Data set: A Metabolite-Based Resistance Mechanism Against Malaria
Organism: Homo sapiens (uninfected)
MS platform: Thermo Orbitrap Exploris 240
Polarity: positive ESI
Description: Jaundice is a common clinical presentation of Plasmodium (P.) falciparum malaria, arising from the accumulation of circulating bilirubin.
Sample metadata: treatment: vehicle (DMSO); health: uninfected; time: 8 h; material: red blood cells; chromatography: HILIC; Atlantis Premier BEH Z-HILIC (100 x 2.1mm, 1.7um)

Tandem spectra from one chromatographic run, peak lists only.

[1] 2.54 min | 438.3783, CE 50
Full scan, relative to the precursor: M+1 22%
```text
- 68.070|63
- 89.060|100
- 100.363|57
- 130.821|65
```

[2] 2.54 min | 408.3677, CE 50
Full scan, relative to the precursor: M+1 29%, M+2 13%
```text
- 51.777|78
- 54.769|78
- 87.012|75
- 95.719|75
- 110.045|100
- 111.289|74
- 111.320|76
- 139.293|87
```

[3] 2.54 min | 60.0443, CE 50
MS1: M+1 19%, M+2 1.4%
```text
- 42.034|1
- 43.018|30
- 60.044|100
```

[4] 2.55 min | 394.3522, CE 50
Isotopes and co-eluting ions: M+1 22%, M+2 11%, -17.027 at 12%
```text
- 114.731|100
- 144.513|94
- 194.609|98
- 309.967|95
- 379.807|91
```

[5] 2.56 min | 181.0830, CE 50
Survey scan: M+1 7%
```text
- 45.045|100
- 49.020|20
- 55.211|23
- 64.763|22
- 83.844|24
- 113.455|23
```

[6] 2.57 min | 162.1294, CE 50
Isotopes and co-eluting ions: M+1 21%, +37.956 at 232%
```text
- 44.049|34
- 72.081|46
- 100.112|100
- 118.124|21
- 162.130|75
```

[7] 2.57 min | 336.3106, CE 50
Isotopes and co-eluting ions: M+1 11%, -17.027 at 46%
```text
- 50.984|100
- 53.748|81
- 68.785|81
- 136.447|80
- 180.726|75
- 195.755|82
- 209.328|80
```

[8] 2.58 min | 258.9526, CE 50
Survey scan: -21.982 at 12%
```text
- 101.932|51
- 112.157|52
- 162.275|51
- 167.073|100
- 180.036|53
- 224.292|54
```

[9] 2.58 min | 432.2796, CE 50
```text
- 54.099|95
- 56.657|91
- 57.900|99
- 84.533|98
- 128.041|100
- 145.380|94
```

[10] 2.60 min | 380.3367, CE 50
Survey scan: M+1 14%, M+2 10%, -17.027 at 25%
```text
- 94.749|100
- 101.824|79
- 168.265|76
- 277.220|76
- 307.686|80
- 352.855|81
```

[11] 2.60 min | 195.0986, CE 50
```text
- 45.033|100
- 78.946|10
- 89.060|37
- 174.095|10
```

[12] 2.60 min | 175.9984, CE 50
```text
- 45.501|100
- 49.355|89
- 61.277|71
- 78.811|81
- 79.974|78
```
